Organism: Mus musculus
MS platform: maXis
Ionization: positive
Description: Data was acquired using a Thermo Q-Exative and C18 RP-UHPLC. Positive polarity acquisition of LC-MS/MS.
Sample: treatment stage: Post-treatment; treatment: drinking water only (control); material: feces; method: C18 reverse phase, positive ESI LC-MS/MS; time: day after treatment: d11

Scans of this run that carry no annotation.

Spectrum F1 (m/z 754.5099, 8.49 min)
103.0382 -> 0.79, 175.1342 -> 0.54, 233.1750 -> 0.65, 313.2018 -> 0.72, 347.1671 -> 0.63, 389.2476 -> 0.72, 405.2119 -> 0.59, 463.2544 -> 0.68, 521.2922 -> 0.88, 579.3357 -> 0.92, 637.3777 -> 0.88, 638.3986 -> 0.57, 695.4317 -> 0.95, 696.4631 -> 0.53, 721.4800 -> 0.71, 751.4745 -> 1.00, 751.9869 -> 0.58, 752.4891 -> 0.71

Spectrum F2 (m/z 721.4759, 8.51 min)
99.0782 -> 0.01, 103.0402 -> 0.01, 115.0777 -> 0.01, 117.0912 -> 0.02, 157.1239 -> 0.01, 175.1331 -> 0.02, 317.1585 -> 0.02, 375.1997 -> 0.02, 433.2380 -> 0.01, 670.4694 -> 0.01, 692.4692 -> 0.03, 692.9781 -> 0.02, 693.4600 -> 0.01, 718.1385 -> 0.02, 718.4538 -> 0.01, 718.8000 -> 0.02, 719.1186 -> 0.01, 721.4750 -> 1.00

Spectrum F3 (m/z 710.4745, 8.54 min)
103.0400 -> 0.73, 117.0871 -> 0.41, 157.1190 -> 0.41, 161.0811 -> 0.59, 175.1311 -> 0.50, 179.0950 -> 0.43, 331.2066 -> 0.37, 371.2340 -> 0.40, 375.1938 -> 0.51, 376.1990 -> 0.45, 433.2396 -> 0.68, 549.3210 -> 1.00, 607.3563 -> 0.56, 649.4175 -> 0.37, 654.0871 -> 0.74, 665.4071 -> 0.52, 666.4045 -> 0.56, 707.4476 -> 0.39

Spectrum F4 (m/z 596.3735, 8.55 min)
79.0673 -> 0.08, 133.0834 -> 0.18, 195.1081 -> 0.07, 331.2021 -> 0.08, 349.1703 -> 0.10, 389.2481 -> 0.09, 407.1879 -> 0.10, 431.2707 -> 0.08, 437.2236 -> 0.07, 447.2497 -> 0.11, 447.2877 -> 0.12, 463.3029 -> 0.08, 523.2833 -> 0.08, 535.3218 -> 0.09, 576.6955 -> 0.09, 578.3617 -> 0.08, 593.6739 -> 0.12, 596.3710 -> 1.00

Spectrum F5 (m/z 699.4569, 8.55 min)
99.0759 -> 0.09, 108.0844 -> 0.10, 117.0925 -> 0.06, 226.9463 -> 0.09, 301.1342 -> 0.05, 425.2428 -> 0.06, 639.4116 -> 0.12, 639.7498 -> 0.05, 640.0948 -> 0.06, 640.4044 -> 0.06, 641.3959 -> 0.06, 644.4145 -> 0.07, 670.4426 -> 0.06, 671.4503 -> 0.06, 696.4622 -> 0.08, 696.7479 -> 0.06, 697.4130 -> 0.09, 699.4487 -> 1.00

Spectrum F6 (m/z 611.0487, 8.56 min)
99.0808 -> 0.10, 117.0896 -> 0.21, 157.0986 -> 0.10, 186.1174 -> 0.10, 389.2464 -> 0.10, 408.2364 -> 0.10, 426.2433 -> 0.14, 437.2236 -> 0.10, 447.2864 -> 0.21, 505.3219 -> 0.16, 505.7880 -> 0.10, 552.0427 -> 0.15, 590.3486 -> 0.10, 591.3708 -> 0.20, 591.7257 -> 0.12, 592.3790 -> 0.17, 600.3666 -> 0.13, 611.0471 -> 1.00

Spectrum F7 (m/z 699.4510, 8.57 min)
115.0744 -> 0.03, 117.0890 -> 0.03, 157.1202 -> 0.02, 177.1093 -> 0.03, 301.1330 -> 0.02, 371.2330 -> 0.02, 563.3408 -> 0.02, 639.4102 -> 0.03, 639.7509 -> 0.04, 640.0750 -> 0.03, 644.0889 -> 0.04, 644.4196 -> 0.04, 670.4491 -> 0.04, 670.9486 -> 0.03, 671.4548 -> 0.03, 697.0844 -> 0.02, 697.7471 -> 0.03, 699.4503 -> 1.00

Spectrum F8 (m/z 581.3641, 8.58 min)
103.0388 -> 0.10, 117.0885 -> 0.09, 174.0605 -> 0.08, 175.1303 -> 0.15, 327.2224 -> 0.09, 331.2132 -> 0.09, 363.1564 -> 0.07, 389.2477 -> 0.16, 411.2398 -> 0.09, 421.1964 -> 0.09, 454.2567 -> 0.09, 487.3101 -> 0.08, 503.3093 -> 0.07, 562.0309 -> 0.09, 562.3582 -> 0.10, 574.6210 -> 0.07, 579.3563 -> 0.19, 581.3629 -> 1.00

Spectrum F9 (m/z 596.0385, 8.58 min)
115.0733 -> 0.10, 118.0929 -> 0.11, 133.0841 -> 0.10, 144.0794 -> 0.15, 175.1322 -> 0.10, 301.1961 -> 0.09, 313.1953 -> 0.09, 327.2227 -> 0.10, 331.2087 -> 0.11, 375.2048 -> 0.12, 437.2417 -> 0.09, 447.2874 -> 0.16, 503.3193 -> 0.12, 505.3316 -> 0.14, 520.3151 -> 0.09, 563.3629 -> 0.14, 593.3583 -> 0.09, 596.0373 -> 1.00

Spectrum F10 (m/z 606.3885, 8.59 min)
99.0774 -> 0.10, 175.1311 -> 0.09, 327.2235 -> 0.13, 331.2045 -> 0.08, 389.2433 -> 0.10, 437.2252 -> 0.12, 447.2869 -> 0.13, 451.2117 -> 0.09, 462.2634 -> 0.14, 505.3263 -> 0.12, 551.3652 -> 0.12, 551.7020 -> 0.09, 591.3629 -> 0.09, 603.0905 -> 0.08, 603.3634 -> 0.13, 603.6961 -> 0.18, 604.3838 -> 0.08, 606.3868 -> 1.00

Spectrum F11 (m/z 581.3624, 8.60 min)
89.0580 -> 0.10, 175.1290 -> 0.10, 197.1173 -> 0.16, 301.1355 -> 0.09, 331.2096 -> 0.14, 389.2430 -> 0.12, 390.2457 -> 0.10, 411.2451 -> 0.11, 422.2097 -> 0.09, 433.2674 -> 0.12, 447.2794 -> 0.14, 487.3097 -> 0.10, 498.2968 -> 0.11, 505.3256 -> 0.18, 509.2912 -> 0.11, 563.3768 -> 0.13, 579.3377 -> 0.24, 581.3586 -> 1.00

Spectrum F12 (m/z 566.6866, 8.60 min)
83.0870 -> 0.07, 146.0614 -> 0.07, 158.9602 -> 0.17, 172.0697 -> 0.07, 175.1316 -> 0.11, 226.9530 -> 0.08, 233.1723 -> 0.09, 319.1309 -> 0.12, 331.2003 -> 0.09, 375.2287 -> 0.08, 377.1717 -> 0.08, 389.2444 -> 0.12, 410.2472 -> 0.09, 429.2686 -> 0.07, 473.3030 -> 0.07, 479.2336 -> 0.10, 519.8101 -> 0.09, 566.6838 -> 1.00

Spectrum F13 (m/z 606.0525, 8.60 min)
79.0652 -> 0.06, 99.0836 -> 0.10, 108.0877 -> 0.06, 117.0861 -> 0.11, 180.0965 -> 0.06, 255.1583 -> 0.06, 295.1637 -> 0.07, 375.2305 -> 0.06, 437.2237 -> 0.06, 447.2906 -> 0.06, 475.3076 -> 0.06, 477.2837 -> 0.07, 505.3257 -> 0.06, 527.3019 -> 0.10, 551.3584 -> 0.12, 581.7111 -> 0.06, 604.3682 -> 0.07, 606.0521 -> 1.00

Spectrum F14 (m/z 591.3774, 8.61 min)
87.0471 -> 0.06, 111.0698 -> 0.05, 115.0729 -> 0.07, 117.0866 -> 0.08, 324.1835 -> 0.06, 382.7281 -> 0.06, 389.2394 -> 0.05, 445.1973 -> 0.05, 447.2878 -> 0.10, 505.3241 -> 0.05, 506.3266 -> 0.05, 534.3200 -> 0.05, 586.4498 -> 0.05, 588.6893 -> 0.11, 589.0201 -> 0.11, 589.3608 -> 0.16, 589.6945 -> 0.07, 591.3765 -> 1.00

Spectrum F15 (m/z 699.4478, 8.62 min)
117.0522 -> 0.01, 117.0912 -> 0.02, 186.1194 -> 0.02, 313.1969 -> 0.01, 389.2434 -> 0.01, 390.2218 -> 0.01, 447.2844 -> 0.02, 505.3280 -> 0.02, 639.7392 -> 0.03, 644.0803 -> 0.02, 644.4167 -> 0.01, 645.0917 -> 0.01, 654.7529 -> 0.01, 655.4348 -> 0.01, 670.4481 -> 0.06, 670.9470 -> 0.03, 671.4423 -> 0.01, 699.4485 -> 1.00

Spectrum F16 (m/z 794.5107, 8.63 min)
108.0843 -> 0.03, 117.0918 -> 0.02, 147.0988 -> 0.02, 157.0993 -> 0.02, 175.1308 -> 0.02, 186.1226 -> 0.02, 233.1693 -> 0.02, 289.1191 -> 0.02, 347.1590 -> 0.02, 367.2650 -> 0.02, 447.2797 -> 0.02, 564.3657 -> 0.02, 621.4245 -> 0.02, 757.4974 -> 0.02, 765.5032 -> 0.04, 791.8356 -> 0.01, 792.1716 -> 0.03, 794.5087 -> 1.00

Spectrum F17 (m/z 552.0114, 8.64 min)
104.0405 -> 0.18, 117.0996 -> 0.14, 175.1291 -> 0.17, 217.1214 -> 0.14, 255.1476 -> 0.20, 319.1329 -> 0.15, 331.2005 -> 0.18, 333.1480 -> 0.24, 333.2278 -> 0.16, 358.2072 -> 0.16, 361.1706 -> 0.17, 380.2186 -> 0.15, 389.2508 -> 0.36, 439.2695 -> 0.15, 447.2851 -> 0.27, 483.3115 -> 0.15, 533.0049 -> 0.25, 552.0108 -> 1.00

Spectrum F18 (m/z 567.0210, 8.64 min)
87.0416 -> 0.11, 117.0895 -> 0.16, 158.9613 -> 0.12, 273.1665 -> 0.11, 322.8637 -> 0.14, 331.2079 -> 0.17, 332.2029 -> 0.12, 349.1750 -> 0.12, 350.1805 -> 0.12, 373.2264 -> 0.11, 389.2399 -> 0.14, 429.2729 -> 0.14, 435.2148 -> 0.22, 447.2838 -> 0.20, 505.3163 -> 0.19, 523.3013 -> 0.11, 534.8273 -> 0.11, 567.0179 -> 1.00

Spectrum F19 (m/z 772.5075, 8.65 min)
103.0379 -> 0.01, 108.0860 -> 0.02, 117.0906 -> 0.02, 157.1190 -> 0.02, 175.1326 -> 0.03, 177.1116 -> 0.02, 226.9566 -> 0.01, 313.2071 -> 0.02, 361.1835 -> 0.03, 447.2973 -> 0.02, 477.2659 -> 0.02, 479.2696 -> 0.01, 535.3105 -> 0.02, 712.7990 -> 0.02, 743.5060 -> 0.03, 747.8132 -> 0.02, 767.4642 -> 0.01, 772.5060 -> 1.00

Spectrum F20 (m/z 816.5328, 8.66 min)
115.0746 -> 0.03, 117.0924 -> 0.04, 133.0840 -> 0.03, 313.2014 -> 0.03, 333.1515 -> 0.05, 389.2539 -> 0.04, 391.1913 -> 0.03, 565.3263 -> 0.04, 603.3952 -> 0.03, 623.3615 -> 0.02, 717.7755 -> 0.02, 737.4987 -> 0.03, 761.8225 -> 0.02, 784.0059 -> 0.02, 787.5306 -> 0.03, 788.0115 -> 0.03, 797.4836 -> 0.03, 816.5314 -> 1.00

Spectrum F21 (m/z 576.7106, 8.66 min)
99.0957 -> 0.10, 117.0897 -> 0.16, 301.1442 -> 0.10, 313.2104 -> 0.12, 322.1776 -> 0.09, 327.2383 -> 0.14, 331.1997 -> 0.14, 366.7129 -> 0.09, 389.2416 -> 0.17, 407.2211 -> 0.13, 439.1800 -> 0.10, 447.2953 -> 0.20, 447.7831 -> 0.11, 492.2697 -> 0.10, 494.2445 -> 0.10, 505.3519 -> 0.20, 563.3696 -> 0.11, 576.7067 -> 1.00

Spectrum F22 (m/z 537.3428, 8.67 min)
89.0593 -> 0.26, 97.0268 -> 0.23, 117.0895 -> 0.45, 165.0625 -> 0.25, 223.1433 -> 0.33, 231.0936 -> 0.26, 255.1620 -> 0.25, 269.9839 -> 0.23, 347.1766 -> 0.33, 350.2057 -> 0.29, 389.2468 -> 0.35, 390.2505 -> 0.27, 417.2674 -> 0.25, 438.6594 -> 0.24, 447.2989 -> 0.37, 450.2348 -> 0.35, 535.3197 -> 1.00, 537.3450 -> 0.88

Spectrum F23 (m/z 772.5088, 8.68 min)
87.0451 -> 0.02, 103.0398 -> 0.02, 108.0870 -> 0.01, 117.0897 -> 0.03, 131.0693 -> 0.01, 175.1303 -> 0.01, 313.1987 -> 0.01, 361.1846 -> 0.02, 389.2533 -> 0.01, 536.3126 -> 0.02, 651.3873 -> 0.01, 680.4733 -> 0.01, 713.1313 -> 0.01, 739.5099 -> 0.01, 743.4988 -> 0.02, 744.0002 -> 0.02, 768.4959 -> 0.01, 772.5093 -> 1.00

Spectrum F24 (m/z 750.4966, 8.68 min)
103.0403 -> 0.02, 117.0923 -> 0.02, 143.0238 -> 0.01, 157.1240 -> 0.02, 161.0786 -> 0.01, 175.1349 -> 0.01, 233.1758 -> 0.02, 433.2420 -> 0.02, 491.2831 -> 0.02, 688.4639 -> 0.02, 688.7800 -> 0.02, 721.4919 -> 0.04, 721.9937 -> 0.02, 747.4809 -> 0.10, 747.8173 -> 0.09, 748.1530 -> 0.06, 748.4819 -> 0.05, 750.4954 -> 1.00

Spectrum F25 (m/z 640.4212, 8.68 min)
115.0774 -> 0.09, 319.1688 -> 0.06, 331.2035 -> 0.09, 371.2440 -> 0.06, 375.7108 -> 0.06, 389.2529 -> 0.08, 393.2101 -> 0.07, 505.3314 -> 0.07, 549.3176 -> 0.08, 580.7314 -> 0.06, 581.0596 -> 0.11, 581.3821 -> 0.07, 593.3597 -> 0.07, 611.3296 -> 0.06, 637.3996 -> 0.14, 637.7280 -> 0.07, 638.0549 -> 0.10, 640.4216 -> 1.00

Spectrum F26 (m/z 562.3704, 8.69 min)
103.0409 -> 0.14, 115.0817 -> 0.14, 117.0564 -> 0.13, 159.0903 -> 0.14, 233.0693 -> 0.16, 240.9223 -> 0.16, 300.9405 -> 0.15, 313.2023 -> 0.17, 327.2294 -> 0.17, 333.1899 -> 0.17, 340.1789 -> 0.13, 372.7765 -> 0.14, 397.2586 -> 0.13, 441.2499 -> 0.16, 447.2952 -> 0.16, 460.7537 -> 0.15, 559.3769 -> 0.13, 562.3691 -> 1.00

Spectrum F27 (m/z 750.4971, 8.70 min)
99.0820 -> 0.02, 108.0849 -> 0.02, 117.0930 -> 0.02, 175.1332 -> 0.01, 219.1220 -> 0.01, 313.2045 -> 0.01, 375.2014 -> 0.02, 389.2523 -> 0.01, 549.3234 -> 0.01, 689.1180 -> 0.02, 721.4867 -> 0.02, 721.9959 -> 0.02, 747.4832 -> 0.04, 747.8168 -> 0.06, 748.1563 -> 0.04, 748.4963 -> 0.03, 748.8188 -> 0.01, 750.4965 -> 1.00

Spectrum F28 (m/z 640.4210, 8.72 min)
115.0768 -> 0.08, 117.0920 -> 0.07, 163.0948 -> 0.08, 175.1331 -> 0.10, 313.1969 -> 0.07, 322.8752 -> 0.07, 404.2206 -> 0.08, 433.2350 -> 0.07, 447.2935 -> 0.08, 569.3762 -> 0.07, 586.0635 -> 0.06, 624.8918 -> 0.07, 636.4075 -> 0.09, 637.7352 -> 0.08, 638.0712 -> 0.06, 638.3933 -> 0.09, 638.7283 -> 0.12, 640.4194 -> 1.00

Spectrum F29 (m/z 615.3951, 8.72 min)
166.0916 -> 0.07, 313.1957 -> 0.09, 325.2264 -> 0.06, 371.2437 -> 0.11, 419.2570 -> 0.06, 429.2950 -> 0.06, 447.2888 -> 0.09, 505.3398 -> 0.10, 506.3619 -> 0.06, 509.2583 -> 0.06, 563.3501 -> 0.07, 563.8444 -> 0.06, 596.0515 -> 0.07, 596.3948 -> 0.07, 612.0591 -> 0.10, 612.0892 -> 0.06, 613.3855 -> 0.10, 615.3942 -> 1.00

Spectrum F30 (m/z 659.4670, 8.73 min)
103.0409 -> 0.36, 117.0910 -> 0.97, 233.1731 -> 0.37, 255.1604 -> 0.27, 273.1655 -> 0.33, 313.2008 -> 0.88, 389.2518 -> 1.00, 390.2526 -> 0.31, 447.2949 -> 1.00, 487.3233 -> 0.38, 505.3345 -> 0.65, 506.3418 -> 0.45, 563.3760 -> 0.61, 564.3873 -> 0.52, 600.0674 -> 0.62, 600.4067 -> 0.50, 622.4297 -> 0.38, 640.0997 -> 0.30

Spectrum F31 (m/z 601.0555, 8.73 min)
103.0426 -> 0.14, 117.0917 -> 0.13, 133.0857 -> 0.09, 175.1335 -> 0.06, 233.1740 -> 0.07, 305.1531 -> 0.06, 307.1891 -> 0.06, 343.2153 -> 0.07, 449.2735 -> 0.06, 463.2930 -> 0.06, 468.2917 -> 0.06, 505.3309 -> 0.06, 523.2765 -> 0.06, 563.3789 -> 0.05, 581.3246 -> 0.06, 581.7118 -> 0.05, 597.7327 -> 0.08, 601.0508 -> 1.00

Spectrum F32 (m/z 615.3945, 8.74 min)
117.0947 -> 0.13, 344.2227 -> 0.06, 346.1902 -> 0.07, 349.1965 -> 0.09, 389.2542 -> 0.06, 393.2032 -> 0.07, 403.2443 -> 0.05, 410.1411 -> 0.06, 446.2834 -> 0.08, 447.2920 -> 0.08, 462.2892 -> 0.07, 491.3026 -> 0.07, 503.3118 -> 0.06, 549.3653 -> 0.05, 593.3616 -> 0.08, 596.0504 -> 0.13, 596.5037 -> 0.06, 615.3968 -> 1.00

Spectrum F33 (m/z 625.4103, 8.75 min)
117.0926 -> 0.06, 144.0785 -> 0.05, 393.9710 -> 0.06, 447.2943 -> 0.08, 455.9904 -> 0.06, 477.9930 -> 0.05, 540.0105 -> 0.10, 541.0070 -> 0.06, 542.0212 -> 0.04, 558.0237 -> 0.07, 622.0322 -> 1.00, 622.7169 -> 0.06, 623.0400 -> 0.29, 623.3878 -> 0.07, 625.4087 -> 0.53

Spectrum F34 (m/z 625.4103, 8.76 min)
87.0484 -> 0.07, 115.0767 -> 0.07, 125.9921 -> 0.06, 393.9708 -> 0.07, 447.2996 -> 0.10, 477.9926 -> 0.08, 478.9921 -> 0.06, 505.3443 -> 0.07, 540.0093 -> 0.24, 541.0148 -> 0.05, 558.0215 -> 0.06, 570.7241 -> 0.08, 622.0322 -> 1.00, 622.7216 -> 0.10, 623.0378 -> 0.43, 623.3795 -> 0.10, 623.7218 -> 0.08, 625.4105 -> 0.91

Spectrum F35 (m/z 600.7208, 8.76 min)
115.0752 -> 0.12, 117.0920 -> 0.14, 177.1113 -> 0.07, 255.1612 -> 0.09, 329.2418 -> 0.06, 331.2126 -> 0.08, 363.1663 -> 0.08, 389.2552 -> 0.12, 421.2059 -> 0.07, 447.2971 -> 0.09, 469.2979 -> 0.07, 483.7802 -> 0.09, 505.3420 -> 0.06, 523.2826 -> 0.07, 556.3512 -> 0.08, 581.3762 -> 0.07, 581.7121 -> 0.07, 600.7194 -> 1.00

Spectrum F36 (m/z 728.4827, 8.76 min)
103.0372 -> 0.02, 188.1064 -> 0.02, 233.1700 -> 0.02, 259.1152 -> 0.02, 331.2216 -> 0.02, 389.2226 -> 0.02, 389.2512 -> 0.02, 430.2503 -> 0.02, 447.2605 -> 0.02, 448.3074 -> 0.03, 563.3461 -> 0.01, 673.4464 -> 0.02, 673.7720 -> 0.03, 699.4821 -> 0.06, 699.9911 -> 0.02, 703.4551 -> 0.03, 726.5140 -> 0.02, 728.4838 -> 1.00

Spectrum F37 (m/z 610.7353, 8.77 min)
99.0797 -> 0.06, 115.0770 -> 0.09, 117.0942 -> 0.09, 166.0943 -> 0.05, 233.1788 -> 0.06, 389.2553 -> 0.09, 390.2447 -> 0.06, 418.2408 -> 0.08, 447.2757 -> 0.06, 447.3028 -> 0.08, 505.3423 -> 0.06, 553.3300 -> 0.08, 563.3762 -> 0.06, 593.3567 -> 0.07, 608.0536 -> 0.07, 608.3866 -> 0.11, 608.7221 -> 0.17, 610.7341 -> 1.00

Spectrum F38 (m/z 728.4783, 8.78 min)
99.0817 -> 0.02, 117.0594 -> 0.02, 117.0901 -> 0.02, 175.1320 -> 0.02, 186.1243 -> 0.01, 188.1040 -> 0.01, 331.1703 -> 0.01, 389.2102 -> 0.02, 447.2532 -> 0.02, 447.2963 -> 0.01, 621.3817 -> 0.02, 673.4420 -> 0.01, 699.4761 -> 0.05, 699.9704 -> 0.03, 703.4490 -> 0.02, 703.7914 -> 0.01, 704.1283 -> 0.02, 728.4783 -> 1.00

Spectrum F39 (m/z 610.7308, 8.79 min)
117.0919 -> 0.06, 144.0723 -> 0.08, 175.1286 -> 0.07, 177.1128 -> 0.09, 331.2148 -> 0.06, 389.2536 -> 0.07, 393.2155 -> 0.08, 447.2965 -> 0.07, 476.2866 -> 0.06, 503.3183 -> 0.06, 505.3411 -> 0.06, 506.3408 -> 0.08, 535.3304 -> 0.08, 553.3173 -> 0.08, 592.3516 -> 0.06, 608.0354 -> 0.16, 609.0738 -> 0.06, 610.7302 -> 1.00

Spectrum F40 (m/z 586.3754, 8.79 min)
117.0902 -> 0.10, 163.0912 -> 0.12, 273.1972 -> 0.11, 299.1346 -> 0.11, 319.1382 -> 0.12, 319.1759 -> 0.11, 331.2080 -> 0.11, 360.2133 -> 0.12, 446.2871 -> 0.10, 476.2974 -> 0.12, 490.2844 -> 0.11, 503.3118 -> 0.10, 505.3294 -> 0.16, 523.3113 -> 0.10, 545.3535 -> 0.11, 566.7036 -> 0.12, 567.0409 -> 0.12, 586.3742 -> 1.00

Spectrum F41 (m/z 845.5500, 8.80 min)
87.0463 -> 0.02, 103.0425 -> 0.02, 108.0873 -> 0.03, 115.0756 -> 0.02, 117.0894 -> 0.03, 158.1082 -> 0.02, 175.1328 -> 0.03, 177.1160 -> 0.02, 447.2885 -> 0.02, 449.2256 -> 0.02, 549.3565 -> 0.02, 566.3303 -> 0.02, 785.5029 -> 0.02, 797.5016 -> 0.03, 817.0558 -> 0.03, 841.5613 -> 0.02, 843.4954 -> 0.02, 845.5508 -> 1.00

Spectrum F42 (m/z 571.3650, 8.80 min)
103.0412 -> 0.14, 175.1286 -> 0.08, 255.1571 -> 0.09, 275.1130 -> 0.09, 276.1110 -> 0.11, 301.2067 -> 0.11, 322.8647 -> 0.08, 331.2125 -> 0.16, 377.2172 -> 0.14, 391.1869 -> 0.12, 447.2906 -> 0.09, 490.3134 -> 0.08, 505.3297 -> 0.08, 545.3712 -> 0.10, 552.0320 -> 0.09, 552.3651 -> 0.09, 555.3416 -> 0.10, 571.3649 -> 1.00

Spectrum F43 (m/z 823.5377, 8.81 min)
99.0814 -> 0.02, 115.0785 -> 0.01, 117.0899 -> 0.02, 157.1033 -> 0.03, 175.1321 -> 0.03, 233.1735 -> 0.03, 291.2167 -> 0.01, 389.2415 -> 0.02, 405.2098 -> 0.02, 447.2833 -> 0.02, 503.3200 -> 0.01, 579.3290 -> 0.01, 794.5337 -> 0.02, 795.0422 -> 0.02, 795.5446 -> 0.02, 811.4875 -> 0.01, 813.5335 -> 0.01, 823.5356 -> 1.00

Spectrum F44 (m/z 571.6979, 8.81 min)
117.0896 -> 0.06, 275.1115 -> 0.07, 333.1479 -> 0.11, 345.1954 -> 0.07, 351.2358 -> 0.06, 359.2164 -> 0.06, 396.7413 -> 0.06, 433.7502 -> 0.06, 447.2895 -> 0.10, 449.2645 -> 0.06, 468.7801 -> 0.06, 469.2990 -> 0.10, 487.3098 -> 0.07, 497.3059 -> 0.07, 552.7032 -> 0.08, 563.3764 -> 0.06, 565.3257 -> 0.06, 571.6962 -> 1.00

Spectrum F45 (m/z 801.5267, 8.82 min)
117.0897 -> 0.03, 157.1237 -> 0.02, 175.1328 -> 0.02, 197.1140 -> 0.02, 233.1748 -> 0.03, 361.1849 -> 0.02, 419.2253 -> 0.02, 477.2624 -> 0.02, 593.3481 -> 0.02, 767.4744 -> 0.02, 772.4931 -> 0.03, 778.8469 -> 0.02, 781.5027 -> 0.02, 781.8289 -> 0.02, 782.1793 -> 0.02, 797.8636 -> 0.02, 799.0140 -> 0.02, 801.5250 -> 1.00

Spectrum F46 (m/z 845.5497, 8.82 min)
103.1009 -> 0.03, 117.0914 -> 0.05, 158.0730 -> 0.04, 186.1218 -> 0.03, 223.1615 -> 0.02, 244.1480 -> 0.03, 273.1674 -> 0.02, 389.2595 -> 0.03, 447.2972 -> 0.04, 505.3337 -> 0.04, 507.2825 -> 0.02, 657.4020 -> 0.03, 786.7896 -> 0.03, 827.5546 -> 0.03, 841.5814 -> 0.04, 841.9083 -> 0.03, 843.0063 -> 0.03, 845.5491 -> 1.00

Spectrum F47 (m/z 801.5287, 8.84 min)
117.0905 -> 0.01, 131.0676 -> 0.01, 175.1332 -> 0.01, 186.1196 -> 0.01, 447.2984 -> 0.02, 535.3086 -> 0.02, 622.3996 -> 0.01, 651.4215 -> 0.01, 747.1354 -> 0.01, 772.5223 -> 0.02, 773.0408 -> 0.01, 781.4995 -> 0.01, 781.8563 -> 0.01, 782.5127 -> 0.01, 793.8589 -> 0.01, 797.9746 -> 0.01, 799.4677 -> 0.01, 801.5284 -> 1.00

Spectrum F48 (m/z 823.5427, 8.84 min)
115.0745 -> 0.02, 117.0918 -> 0.02, 175.1321 -> 0.02, 194.1025 -> 0.02, 273.1817 -> 0.02, 347.1680 -> 0.02, 447.2877 -> 0.02, 463.2603 -> 0.02, 505.3313 -> 0.02, 521.2952 -> 0.02, 565.3452 -> 0.02, 637.3740 -> 0.02, 781.8428 -> 0.03, 794.5367 -> 0.02, 795.0424 -> 0.03, 811.5120 -> 0.02, 820.8690 -> 0.02, 823.5430 -> 1.00

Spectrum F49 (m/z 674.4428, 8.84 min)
115.0753 -> 0.05, 144.0762 -> 0.15, 374.2421 -> 0.05, 463.2831 -> 0.05, 469.3102 -> 0.05, 614.7441 -> 0.04, 615.0777 -> 0.06, 615.0875 -> 0.07, 615.4139 -> 0.09, 619.7552 -> 0.06, 630.0743 -> 0.05, 670.9607 -> 0.21, 671.4556 -> 0.18, 671.7573 -> 0.05, 671.9644 -> 0.08, 672.0856 -> 0.04, 672.6760 -> 0.05, 674.4413 -> 1.00

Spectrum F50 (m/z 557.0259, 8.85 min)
99.0801 -> 0.23, 103.0388 -> 0.24, 117.0907 -> 0.24, 175.1348 -> 0.22, 241.9210 -> 0.18, 255.1598 -> 0.21, 275.1042 -> 0.20, 308.9103 -> 0.16, 336.1902 -> 0.19, 347.1686 -> 0.18, 389.2500 -> 0.41, 403.2485 -> 0.17, 431.2637 -> 0.19, 447.2868 -> 0.27, 473.9859 -> 0.23, 521.4275 -> 0.24, 537.3580 -> 0.21, 557.0237 -> 1.00

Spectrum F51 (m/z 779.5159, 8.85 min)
87.0448 -> 0.02, 103.0403 -> 0.03, 117.0921 -> 0.03, 158.1313 -> 0.01, 161.0840 -> 0.02, 375.2014 -> 0.01, 389.2470 -> 0.02, 491.2842 -> 0.01, 505.3376 -> 0.01, 507.3320 -> 0.01, 545.3697 -> 0.01, 640.7631 -> 0.01, 665.4061 -> 0.01, 722.1457 -> 0.02, 750.5201 -> 0.03, 751.0078 -> 0.02, 776.1629 -> 0.01, 779.5161 -> 1.00

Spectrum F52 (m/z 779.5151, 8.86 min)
108.0876 -> 0.03, 117.0896 -> 0.02, 186.1215 -> 0.01, 215.1607 -> 0.01, 233.1722 -> 0.02, 375.2016 -> 0.02, 389.2509 -> 0.02, 433.2385 -> 0.03, 447.2967 -> 0.02, 491.2849 -> 0.03, 722.4715 -> 0.03, 722.8068 -> 0.01, 723.1608 -> 0.01, 743.5095 -> 0.01, 750.5125 -> 0.02, 751.0166 -> 0.01, 776.8217 -> 0.01, 779.5155 -> 1.00

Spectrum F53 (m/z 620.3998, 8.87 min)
204.9717 -> 0.10, 291.9405 -> 0.09, 311.9463 -> 0.15, 331.9528 -> 0.11, 351.9622 -> 0.14, 372.9423 -> 0.08, 393.9711 -> 0.17, 413.9774 -> 0.18, 415.9761 -> 0.11, 455.9877 -> 0.16, 475.9918 -> 0.15, 477.9901 -> 0.35, 540.0076 -> 0.58, 541.0072 -> 0.10, 558.0171 -> 0.24, 596.0520 -> 0.09, 601.3904 -> 0.08, 620.3964 -> 1.00

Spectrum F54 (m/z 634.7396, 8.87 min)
89.0594 -> 0.08, 103.0367 -> 0.07, 117.0904 -> 0.08, 133.0863 -> 0.07, 151.0697 -> 0.08, 175.1307 -> 0.09, 186.1236 -> 0.08, 226.9491 -> 0.14, 235.1203 -> 0.08, 255.1541 -> 0.07, 319.1819 -> 0.07, 331.2085 -> 0.07, 359.2228 -> 0.08, 389.2485 -> 0.10, 563.3867 -> 0.09, 616.0774 -> 0.07, 630.7545 -> 0.08, 634.7410 -> 1.00

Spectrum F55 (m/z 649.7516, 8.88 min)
117.0917 -> 0.14, 158.9672 -> 0.08, 313.1998 -> 0.10, 319.1805 -> 0.07, 331.2020 -> 0.09, 332.2140 -> 0.09, 359.2067 -> 0.08, 374.2044 -> 0.07, 432.2606 -> 0.08, 433.2813 -> 0.08, 447.2886 -> 0.07, 461.2923 -> 0.08, 590.0654 -> 0.08, 590.4033 -> 0.12, 590.7410 -> 0.07, 630.0763 -> 0.13, 630.4110 -> 0.09, 649.7488 -> 1.00

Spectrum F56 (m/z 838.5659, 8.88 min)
103.0384 -> 0.03, 108.0841 -> 0.03, 117.0885 -> 0.03, 157.1230 -> 0.02, 175.1337 -> 0.03, 186.1209 -> 0.04, 239.1490 -> 0.03, 292.2316 -> 0.02, 438.2852 -> 0.02, 447.3000 -> 0.03, 623.4127 -> 0.03, 725.4762 -> 0.03, 755.4608 -> 0.02, 777.5336 -> 0.03, 781.4916 -> 0.03, 835.0323 -> 0.03, 837.0061 -> 0.03, 838.5636 -> 1.00

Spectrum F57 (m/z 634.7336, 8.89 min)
117.0905 -> 0.10, 177.1099 -> 0.09, 226.9518 -> 0.08, 319.1698 -> 0.08, 333.1764 -> 0.09, 389.2446 -> 0.09, 393.2064 -> 0.08, 407.1890 -> 0.14, 407.2189 -> 0.09, 447.2878 -> 0.12, 469.2873 -> 0.09, 505.2917 -> 0.08, 505.3308 -> 0.09, 523.3159 -> 0.09, 613.0376 -> 0.09, 630.7563 -> 0.09, 631.4149 -> 0.12, 634.7336 -> 1.00

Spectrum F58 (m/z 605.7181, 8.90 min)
103.0362 -> 0.08, 117.0910 -> 0.08, 133.0849 -> 0.12, 309.1149 -> 0.15, 321.1155 -> 0.07, 327.2217 -> 0.08, 372.2403 -> 0.07, 388.7435 -> 0.06, 419.2213 -> 0.09, 419.2511 -> 0.07, 507.2810 -> 0.07, 521.3431 -> 0.08, 582.0344 -> 0.09, 586.0600 -> 0.08, 586.3707 -> 0.06, 587.0737 -> 0.07, 600.3848 -> 0.06, 605.7159 -> 1.00

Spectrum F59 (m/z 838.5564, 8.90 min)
87.0456 -> 0.03, 117.0921 -> 0.06, 143.1077 -> 0.02, 175.1291 -> 0.04, 176.1336 -> 0.03, 186.1199 -> 0.04, 208.1193 -> 0.03, 219.1159 -> 0.03, 233.1691 -> 0.03, 295.1685 -> 0.03, 389.2520 -> 0.03, 551.3424 -> 0.03, 609.3875 -> 0.03, 623.3929 -> 0.03, 700.9683 -> 0.03, 723.4635 -> 0.04, 778.0165 -> 0.03, 838.5551 -> 1.00

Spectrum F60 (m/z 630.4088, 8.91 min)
99.0806 -> 0.06, 133.0837 -> 0.13, 175.1313 -> 0.06, 331.0995 -> 0.29, 332.1027 -> 0.09, 343.0966 -> 0.10, 389.2508 -> 0.08, 405.2371 -> 0.06, 418.2320 -> 0.07, 447.2744 -> 0.09, 454.2861 -> 0.08, 563.3486 -> 0.07, 609.3746 -> 0.07, 627.7161 -> 0.17, 628.0458 -> 0.09, 628.3868 -> 0.09, 628.6996 -> 0.11, 630.4063 -> 1.00

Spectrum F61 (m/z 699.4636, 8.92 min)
87.0425 -> 0.01, 90.9795 -> 0.01, 99.0776 -> 0.01, 115.0720 -> 0.01, 117.0894 -> 0.02, 313.1888 -> 0.01, 381.2153 -> 0.01, 389.2422 -> 0.01, 447.2782 -> 0.03, 448.2911 -> 0.01, 622.4030 -> 0.01, 674.0933 -> 0.01, 674.4334 -> 0.01, 679.0983 -> 0.01, 679.4499 -> 0.01, 680.4304 -> 0.01, 685.2252 -> 0.01, 699.4644 -> 1.00

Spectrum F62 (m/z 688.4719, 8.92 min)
97.0642 -> 0.21, 115.0733 -> 0.25, 117.0890 -> 0.70, 133.0843 -> 0.20, 175.1294 -> 0.34, 233.1687 -> 0.32, 313.1929 -> 0.36, 331.2050 -> 0.40, 389.2427 -> 1.00, 396.2247 -> 0.21, 447.2841 -> 0.76, 448.2909 -> 0.31, 505.3268 -> 0.49, 506.3317 -> 0.27, 563.3668 -> 0.62, 621.4081 -> 0.68, 622.4161 -> 0.28, 679.4443 -> 0.40

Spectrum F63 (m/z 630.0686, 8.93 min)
117.0915 -> 0.05, 133.0802 -> 0.07, 173.0719 -> 0.05, 331.0988 -> 0.26, 343.0976 -> 0.09, 360.1897 -> 0.05, 371.2347 -> 0.05, 389.2401 -> 0.05, 447.2831 -> 0.08, 495.2701 -> 0.06, 505.3282 -> 0.06, 562.3173 -> 0.05, 611.3635 -> 0.08, 627.3832 -> 0.19, 627.7162 -> 0.12, 628.0505 -> 0.07, 628.3796 -> 0.12, 630.0658 -> 1.00

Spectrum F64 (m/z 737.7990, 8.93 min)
117.0877 -> 0.08, 166.0883 -> 0.06, 233.1705 -> 0.09, 317.1801 -> 0.05, 462.7689 -> 0.05, 550.3560 -> 0.06, 678.1104 -> 0.06, 678.4448 -> 0.06, 679.4475 -> 0.05, 683.4281 -> 0.05, 699.9655 -> 0.10, 708.1145 -> 0.05, 734.7766 -> 0.05, 735.1094 -> 0.09, 735.4758 -> 0.22, 735.9699 -> 0.22, 736.1185 -> 0.08, 737.8008 -> 1.00

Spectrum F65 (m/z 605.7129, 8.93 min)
99.0791 -> 0.08, 103.0428 -> 0.10, 117.0892 -> 0.09, 133.0832 -> 0.07, 287.1419 -> 0.07, 309.1147 -> 0.14, 321.1099 -> 0.09, 403.2304 -> 0.08, 424.2384 -> 0.07, 432.2531 -> 0.13, 435.2166 -> 0.08, 447.2798 -> 0.09, 519.3054 -> 0.09, 563.3762 -> 0.07, 577.8531 -> 0.07, 581.7025 -> 0.07, 594.3792 -> 0.06, 605.7089 -> 1.00

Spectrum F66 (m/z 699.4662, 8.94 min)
99.0762 -> 0.01, 103.0383 -> 0.01, 115.0733 -> 0.01, 117.0894 -> 0.01, 221.1270 -> 0.01, 233.1735 -> 0.01, 255.1537 -> 0.01, 389.2430 -> 0.01, 404.2365 -> 0.01, 410.2364 -> 0.01, 418.2387 -> 0.01, 447.2809 -> 0.01, 448.2894 -> 0.01, 505.3243 -> 0.01, 563.3714 -> 0.01, 622.4200 -> 0.01, 695.4548 -> 0.01, 699.4671 -> 1.00

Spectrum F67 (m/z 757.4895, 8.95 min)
117.0886 -> 0.02, 175.1250 -> 0.01, 233.1679 -> 0.01, 331.1688 -> 0.01, 447.2563 -> 0.02, 447.2654 -> 0.02, 447.2816 -> 0.03, 505.2892 -> 0.01, 505.3299 -> 0.02, 563.3234 -> 0.02, 679.4240 -> 0.01, 728.4873 -> 0.02, 728.9888 -> 0.02, 729.4916 -> 0.01, 730.0029 -> 0.01, 737.4603 -> 0.02, 755.4498 -> 0.02, 757.4888 -> 1.00

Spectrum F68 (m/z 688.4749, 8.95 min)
117.0893 -> 0.70, 157.0984 -> 0.39, 175.1310 -> 0.38, 233.1663 -> 0.37, 255.1501 -> 0.33, 331.2054 -> 0.30, 332.2033 -> 0.29, 371.2344 -> 0.43, 387.2240 -> 0.33, 389.2445 -> 0.87, 447.2878 -> 0.75, 505.3287 -> 1.00, 545.3486 -> 0.28, 561.3570 -> 0.43, 563.3687 -> 0.48, 621.4098 -> 0.68, 622.4084 -> 0.33, 679.4474 -> 0.40

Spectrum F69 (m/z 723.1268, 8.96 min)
89.0598 -> 0.07, 133.0860 -> 0.05, 165.0958 -> 0.06, 173.0960 -> 0.06, 177.1092 -> 0.08, 235.1531 -> 0.05, 360.1957 -> 0.06, 429.2723 -> 0.05, 447.2870 -> 0.05, 477.2511 -> 0.05, 663.4344 -> 0.12, 664.1019 -> 0.07, 668.1069 -> 0.07, 720.0986 -> 0.07, 720.9656 -> 0.11, 721.1118 -> 0.05, 721.4766 -> 0.31, 723.1255 -> 1.00

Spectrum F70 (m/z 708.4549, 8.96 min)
117.0896 -> 0.06, 144.0775 -> 0.04, 175.1303 -> 0.04, 305.1525 -> 0.04, 351.2167 -> 0.04, 388.2325 -> 0.04, 449.2629 -> 0.04, 476.2948 -> 0.04, 579.3576 -> 0.04, 637.3967 -> 0.04, 648.7559 -> 0.04, 649.0962 -> 0.06, 653.4333 -> 0.06, 705.4223 -> 0.03, 705.8748 -> 0.03, 706.4497 -> 0.24, 706.7646 -> 0.05, 708.4517 -> 1.00

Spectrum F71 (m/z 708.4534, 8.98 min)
117.0867 -> 0.08, 144.0720 -> 0.08, 175.1297 -> 0.05, 177.1096 -> 0.05, 330.1906 -> 0.05, 389.2455 -> 0.05, 390.2624 -> 0.05, 425.2530 -> 0.05, 521.3304 -> 0.05, 579.3606 -> 0.06, 648.7606 -> 0.07, 649.0844 -> 0.13, 649.4271 -> 0.05, 653.4318 -> 0.08, 705.4404 -> 0.06, 706.4454 -> 0.14, 706.7550 -> 0.05, 708.4548 -> 1.00

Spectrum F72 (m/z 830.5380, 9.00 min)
99.0825 -> 0.02, 108.0867 -> 0.02, 115.0743 -> 0.02, 117.0878 -> 0.02, 173.1121 -> 0.01, 186.1245 -> 0.02, 233.1696 -> 0.02, 372.2353 -> 0.02, 419.2183 -> 0.03, 505.3267 -> 0.02, 563.3665 -> 0.02, 707.4023 -> 0.02, 767.4767 -> 0.02, 771.1773 -> 0.02, 802.0483 -> 0.02, 802.5445 -> 0.02, 825.5324 -> 0.02, 830.5374 -> 1.00

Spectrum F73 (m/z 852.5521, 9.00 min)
99.0838 -> 0.02, 117.0906 -> 0.03, 134.0864 -> 0.02, 175.1319 -> 0.02, 186.1234 -> 0.02, 233.1683 -> 0.04, 244.1583 -> 0.02, 313.1930 -> 0.02, 331.2014 -> 0.02, 405.2025 -> 0.01, 445.2696 -> 0.02, 447.2897 -> 0.05, 612.4160 -> 0.02, 637.3794 -> 0.02, 695.4307 -> 0.03, 849.5124 -> 0.02, 849.8284 -> 0.02, 852.5501 -> 1.00

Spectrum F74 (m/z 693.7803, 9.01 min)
99.0791 -> 0.04, 117.0890 -> 0.05, 133.0843 -> 0.03, 331.2068 -> 0.06, 396.2314 -> 0.03, 405.2453 -> 0.03, 418.2490 -> 0.04, 429.2739 -> 0.03, 447.2880 -> 0.04, 484.7662 -> 0.03, 519.3127 -> 0.04, 634.4188 -> 0.04, 634.7496 -> 0.03, 651.4272 -> 0.03, 669.4167 -> 0.04, 691.0875 -> 0.05, 691.7626 -> 0.04, 693.7802 -> 1.00
